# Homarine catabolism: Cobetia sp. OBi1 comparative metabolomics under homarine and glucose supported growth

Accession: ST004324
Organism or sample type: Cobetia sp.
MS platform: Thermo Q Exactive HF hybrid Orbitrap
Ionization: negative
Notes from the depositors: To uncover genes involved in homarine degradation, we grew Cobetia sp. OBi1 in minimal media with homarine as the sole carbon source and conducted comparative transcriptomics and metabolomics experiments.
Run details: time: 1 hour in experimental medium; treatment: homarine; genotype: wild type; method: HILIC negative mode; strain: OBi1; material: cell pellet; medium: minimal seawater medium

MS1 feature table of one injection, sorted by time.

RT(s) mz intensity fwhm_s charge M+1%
203 122.035 1.9e5 5 - -
203 118.040 1.9e5 5 - -
203 171.067 1.8e5 5 - -
203 157.051 1.7e5 6 - -
203 147.067 1.7e5 5 - -
203 186.078 1.4e5 5 - -
203 138.066 1.4e5 6 - -
203 177.077 1.4e5 7 - -
203 90.009 1.4e5 4 - -
203 93.008 1.0e5 6 - -
203 116.024 9.3e4 5 - -
203 121.040 9.3e4 5 - -
203 161.082 7.5e4 6 - -
203 127.050 3.9e4 21 - -
203 138.030 3.6e4 5 - -
204 169.069 1.8e5 23 - -
205 241.217 3.1e4 30 - -
206 125.899 5.6e4 37 - -
206 198.954 3.1e4 14 - -
208 141.074 4.1e4 20 - -
208 185.154 3.7e4 18 - -
209 210.059 2.4e5 20 - -
209 76.987 1.8e5 10 - -
209 122.035 8.9e4 8 - -
209 84.019 7.3e4 6 - -
209 93.019 6.7e4 19 - -
209 212.876 6.4e4 33 - -
209 158.016 6.0e4 18 - -
209 129.055 4.5e4 21 - -
209 130.930 4.0e4 45 - -
209 159.011 3.5e4 17 - -
210 122.024 3.1e5 26 1 8
210 68.024 6.6e4 24 - -
210 63.961 4.3e4 11 - -
210 120.030 3.5e4 4 - -
210 357.062 3.3e4 16 - -
210 138.030 3.3e4 8 - -
211 212.132 6.5e4 31 - -
211 99.044 3.8e4 62 - -
211 172.007 3.5e4 41 - -
211 178.026 3.0e4 14 - -
212 114.055 1.0e5 37 - -
212 168.066 7.9e4 13 - -
212 146.024 7.4e4 11 - -
213 110.975 2.0e5 17 - -
213 117.091 3.2e4 33 - -
213 265.157 3.1e4 32 - -
213 227.110 3.1e4 7 - -
214 112.039 2.7e5 40 - -
214 146.071 6.9e4 28 - -
214 227.106 4.5e4 15 - -
214 110.024 4.2e4 25 - -
215 152.046 3.5e4 7 - -
215 250.145 3.4e4 14 - -
215 103.014 3.0e4 37 - -
216 134.046 2.1e5 28 - -
216 86.060 1.0e5 26 - -
217 120.056 2.9e5 8 - -
217 131.035 2.0e5 5 - -
217 133.051 1.9e5 8 - -
217 159.067 1.3e5 8 - -
217 96.056 1.0e5 12 - -
217 177.077 9.8e4 6 - -
217 189.077 6.9e4 11 - -
217 198.078 6.2e4 9 - -
217 149.046 6.1e4 16 - -
217 187.062 5.8e4 5 - -
217 225.089 5.6e4 9 - -
217 190.073 5.6e4 16 - -
217 135.055 5.1e4 17 - -
217 133.040 4.6e4 9 - -
217 174.078 4.5e4 9 - -
217 119.060 4.5e4 12 - -
217 185.082 4.3e4 10 - -
217 184.062 3.1e4 9 - -
217 173.046 2.9e4 17 - -
218 145.051 2.8e5 8 - -
218 130.040 2.4e5 7 - -
218 105.045 2.1e5 8 - -
218 121.051 1.7e5 12 - -
218 136.051 1.7e5 16 - -
218 118.040 1.5e5 8 - -
218 163.062 1.5e5 12 - -
218 148.051 1.5e5 8 - -
218 171.067 1.4e5 8 - -
218 157.051 1.3e5 9 - -
218 147.067 1.3e5 7 - -
218 150.066 1.3e5 8 - -
218 186.078 1.1e5 8 - -
218 61.998 1.1e5 19 - -
218 124.050 1.1e5 12 - -
218 144.056 8.7e4 7 - -
218 162.066 8.0e4 14 - -
218 93.008 6.9e4 28 - -
218 173.082 6.6e4 12 - -
218 116.024 6.5e4 19 - -
218 135.067 5.2e4 21 - -
218 119.024 4.6e4 15 - -
218 332.011 4.6e4 37 - -
218 164.082 3.4e4 5 - -
219 116.034 3.4e4 29 - -
220 212.018 7.2e4 51 - -
220 258.921 7.0e4 63 - -
220 227.106 4.1e4 6 - -
220 250.095 3.9e4 6 - -
220 103.998 3.5e4 14 - -
220 93.017 3.2e4 20 - -
221 115.039 1.4e5 53 - -
221 274.093 9.0e4 29 - -
221 107.933 4.0e4 21 - -
222 202.072 6.5e4 17 - -
222 104.024 4.7e4 6 - -
222 286.912 3.7e4 19 - -
222 145.013 3.7e4 25 - -
222 312.172 3.4e4 34 - -
222 219.175 3.3e4 30 - -
222 127.050 3.1e4 27 - -
224 194.076 7.3e4 40 - -
224 140.009 7.0e4 21 - -
226 61.017 6.9e4 18 - -
226 88.987 3.1e4 22 - -
227 94.996 3.7e4 89 - -
228 110.035 1.6e5 9 - -
228 107.024 8.9e4 9 - -
228 138.066 8.8e4 9 - -
228 98.955 3.1e4 36 - -
229 108.019 6.4e4 9 - -
229 414.876 3.8e4 85 - -
230 157.086 3.1e4 37 - -
231 155.045 1.9e5 52 - -
231 61.002 1.1e5 9 - -
231 143.045 4.9e4 23 - -
232 159.011 3.9e4 24 - -
234 132.011 7.5e4 23 - -
234 99.055 3.0e4 11 - -
236 115.020 1.1e5 15 - -
236 366.035 3.1e4 28 - -
237 107.037 3.2e4 9 - -
238 362.999 8.5e4 28 - -
238 276.932 4.0e4 66 - -
239 212.132 4.6e4 14 - -
239 234.932 3.0e4 9 - -
240 94.963 3.3e4 10 - -
241 134.046 9.4e4 9 - -
241 125.899 4.7e4 7 - -
242 142.050 4.1e4 26 - -
243 145.051 2.7e5 4 - -
243 76.987 1.9e5 8 - -
243 130.040 1.6e5 4 - -
243 133.051 1.6e5 4 - -
243 163.062 1.6e5 8 - -
243 172.061 9.5e4 28 - -
243 116.024 6.8e4 10 - -
243 189.077 6.3e4 9 - -
243 149.046 6.2e4 8 - -
243 69.008 5.7e4 8 - -
243 121.040 5.7e4 11 - -
243 190.073 5.1e4 9 - -
243 191.029 5.0e4 34 - -
243 119.060 4.9e4 8 - -
243 162.078 4.8e4 8 - -
243 187.062 4.4e4 8 - -
246 219.106 3.1e4 10 - -
248 378.848 1.7e5 6 - -
248 445.642 1.3e5 11 - -
248 306.969 9.6e4 6 - -
248 137.940 4.5e4 49 - -
249 198.954 3.1e4 28 - -
250 171.067 1.9e5 8 - -
250 157.051 1.8e5 6 - -
250 118.040 1.7e5 10 - -
250 108.055 9.2e4 17 - -
251 165.018 5.3e4 33 - -
252 368.933 1.1e5 6 - -
255 217.835 2.3e5 44 - -
255 61.017 1.8e5 7 - -
255 472.846 1.1e5 6 - -
255 88.039 7.5e4 9 - -
256 485.841 2.3e5 20 - -
256 105.044 2.1e5 21 - -
256 658.811 1.6e5 15 - -
256 126.828 1.5e5 6 - -
256 96.056 1.4e5 9 - -
256 473.282 9.6e4 12 - -
256 61.005 8.9e4 10 - -
256 190.037 7.7e4 28 - -
257 61.998 2.4e5 10 - -
257 141.001 2.3e5 10 - -
257 227.830 9.7e4 7 - -
258 337.740 3.0e5 22 - -
258 123.055 1.8e5 23 - -
258 114.018 1.8e5 4 - -
258 670.811 1.2e5 12 - -
258 80.011 1.1e5 24 - -
259 249.977 2.9e5 119 - -
259 235.121 1.4e5 134 - -
259 61.027 1.4e5 42 - -
260 227.101 1.8e5 13 - -
260 645.815 1.6e5 18 - -
261 214.080 3.0e5 35 - -
261 648.221 2.5e5 24 - -
261 99.019 2.4e5 14 - -
261 81.045 2.1e5 10 - -
261 68.013 2.0e5 14 - -
261 440.805 1.0e5 14 - -
262 120.055 2.3e5 11 - -
262 136.050 2.0e5 10 - -
262 95.024 1.3e5 8 - -
262 117.019 1.1e5 19 - -
263 298.807 3.0e5 19 - -
263 253.809 2.4e5 12 - -
263 448.649 2.2e5 21 - -
263 336.327 1.1e5 60 - -
264 126.771 1.8e5 6 - -
264 190.909 1.2e5 8 - -
264 438.649 9.9e4 10 - -
265 88.003 2.3e5 427 - -
266 261.096 2.6e5 26 - -
267 499.838 1.2e5 17 - -
268 227.104 1.4e5 14 - -
268 364.901 1.1e5 29 - -
269 61.017 2.3e5 6 - -
269 126.979 2.1e5 5 - -
269 121.028 1.4e5 29 - -
269 473.283 1.1e5 9 - -
270 315.870 7.8e4 9 - -
270 438.807 1.7e5 28 - -
270 111.023 1.2e5 13 - -
270 63.999 1.2e5 44 - -
270 249.970 7.7e4 28 - -
272 368.933 1.2e5 21 - -
273 538.171 1.8e5 24 - -
273 248.080 1.6e5 16 - -
273 129.091 8.5e4 12 - -
273 300.979 7.5e4 52 - -
274 317.080 1.6e5 28 - -
274 167.057 1.2e5 19 - -
274 350.072 8.7e4 20 - -
274 440.806 6.9e4 16 - -
274 135.096 1.7e5 30 - -
274 154.086 1.4e5 23 - -
274 227.098 1.1e5 15 - -
274 200.997 6.6e4 20 - -
275 211.882 7.2e4 8 - -
277 389.872 2.6e5 8 - -
277 138.034 2.3e5 33 - -
277 288.071 1.5e5 26 - -
277 61.027 7.0e4 13 - -
278 180.090 2.6e5 33 - -
278 126.829 5.1e4 4 - -
279 131.035 3.1e5 6 - -
279 148.051 2.6e5 6 - -
279 118.040 2.6e5 9 - -
279 150.066 2.2e5 5 - -
279 147.066 2.1e5 6 - -
279 123.055 2.0e5 14 - -
279 186.078 1.9e5 8 - -
279 214.081 1.9e5 8 - -
279 159.067 1.9e5 9 - -
279 163.062 1.7e5 12 - -
279 124.050 1.5e5 18 - -
279 172.061 1.5e5 24 - -
279 96.056 1.4e5 10 - -
279 93.008 1.4e5 6 - -
279 144.056 1.2e5 7 - -
279 160.910 8.0e4 12 - -
280 82.029 2.2e5 6 - -
280 95.024 1.7e5 6 - -
280 110.035 1.7e5 7 - -
280 61.036 9.0e4 14 - -
280 65.997 7.9e4 8 - -
280 115.002 6.0e4 111 - -
280 95.015 5.6e4 11 - -
281 178.080 2.3e5 37 - -
281 533.186 1.8e5 22 - -
281 126.931 1.4e5 6 - -
281 140.993 1.2e5 79 - -
281 116.024 8.6e4 8 - -
282 378.847 8.6e4 21 - -
282 95.984 3.9e4 9 - -
283 404.033 9.1e4 16 - -
283 293.057 8.3e4 21 - -
284 312.095 2.4e5 25 - -
284 477.177 6.0e4 12 - -
284 399.991 5.2e4 10 - -
285 158.016 5.2e4 8 - -
285 103.019 4.2e4 29 - -
285 129.030 3.9e4 13 - -
285 332.062 3.0e4 7 - -
286 445.642 1.7e5 23 - -
286 409.019 4.7e4 13 - -
286 448.041 4.6e4 13 - -
286 136.103 4.4e4 6 - -
286 253.809 4.3e4 4 - -
286 241.217 3.5e4 31 - -
287 93.000 2.8e5 5 - -
287 473.282 7.6e4 31 - -
287 302.066 4.8e4 16 - -
287 401.144 4.6e4 9 - -
288 266.945 1.3e5 22 - -
288 220.998 4.3e4 20 - -
289 329.085 1.3e5 14 - -
289 164.034 4.0e4 24 - -
291 197.042 1.2e5 18 - -
291 334.070 7.8e4 12 - -
291 383.011 7.4e4 25 - -
292 101.034 4.5e4 10 - -
292 337.331 3.8e4 8 - -
294 74.990 3.5e4 6 - -
295 118.040 1.9e5 5 - -
295 219.106 4.9e4 19 - -
295 127.050 4.5e4 14 - -
295 103.058 4.2e4 35 - -
295 165.077 4.0e4 6 - -
295 256.102 3.1e4 16 - -
296 111.055 2.8e5 5 - -
296 110.035 2.8e5 5 - -
296 133.051 2.8e5 4 - -
296 136.051 2.8e5 4 - -
296 82.029 2.7e5 5 - -
296 121.051 2.7e5 6 - -
296 81.045 2.5e5 5 - -
296 163.062 2.4e5 4 - -
296 123.055 2.4e5 6 - -
296 95.024 2.4e5 4 - -
296 164.071 2.3e5 25 - -
296 130.040 2.3e5 4 - -
296 99.019 1.9e5 5 - -
296 148.051 1.9e5 6 - -
296 131.035 1.9e5 4 - -
296 150.066 1.8e5 5 - -
296 122.035 1.8e5 4 - -
296 124.050 1.8e5 4 - -
296 159.067 1.7e5 4 - -
296 105.045 1.7e5 4 - -
296 147.067 1.7e5 4 1 20
296 65.997 1.7e5 4 - -
296 97.040 1.7e5 5 - -
296 157.051 1.7e5 4 - -
296 186.078 1.6e5 4 - -
296 107.024 1.5e5 6 - -
296 69.008 1.5e5 6 - -
296 76.003 1.5e5 5 - -
296 138.066 1.4e5 7 - -
296 67.029 1.4e5 5 - -
296 134.071 1.4e5 5 - -
296 96.056 1.4e5 6 - -
296 171.067 1.3e5 6 - -
296 90.009 1.3e5 4 - -
296 108.019 1.3e5 6 - -
296 177.077 1.3e5 4 - -
296 108.055 1.3e5 5 - -
296 93.008 1.2e5 3 - -
296 146.071 1.1e5 4 - -
296 74.024 9.3e4 8 - -
296 149.046 9.3e4 4 - -
296 84.019 9.2e4 7 - -
296 121.040 8.7e4 7 - -
296 198.078 7.1e4 4 - -
296 174.078 6.9e4 5 - -
296 162.078 6.7e4 5 - -
296 135.055 6.1e4 11 - -
296 98.035 6.0e4 8 - -
296 184.062 5.3e4 6 - -
296 160.910 4.2e4 15 - -
297 292.891 5.0e4 16 - -
297 115.014 4.6e4 12 - -
298 149.076 7.7e4 40 - -
298 61.027 6.6e4 20 - -
298 117.927 5.6e4 20 - -
298 306.969 4.5e4 9 - -
298 208.934 4.2e4 14 - -
298 110.024 3.8e4 10 - -
298 117.055 3.4e4 13 - -
299 310.902 7.6e4 17 - -
299 258.921 4.1e4 35 - -
299 170.996 3.9e4 25 - -
300 336.898 4.8e4 18 - -
300 140.046 3.0e4 13 - -
300 117.091 3.0e4 16 - -
301 255.099 2.6e5 25 - -
301 194.939 1.2e5 25 - -
301 172.121 8.6e4 22 - -
301 238.127 6.3e4 138 - -
301 297.153 5.2e4 48 - -
302 129.055 5.8e4 13 - -
302 124.028 3.6e4 12 - -
303 154.946 3.0e5 29 - -
303 194.905 1.3e5 20 - -
303 173.957 1.2e5 26 - -
303 232.924 1.1e5 19 - -
303 235.953 1.0e5 20 - -
304 68.013 2.8e5 5 - -
304 76.987 2.2e5 4 - -
304 146.035 4.5e4 11 - -
304 313.931 4.2e4 19 - -
304 224.803 3.0e4 8 - -
305 121.051 2.6e5 4 - -
305 130.040 2.6e5 4 - -
305 133.051 2.4e5 4 - -
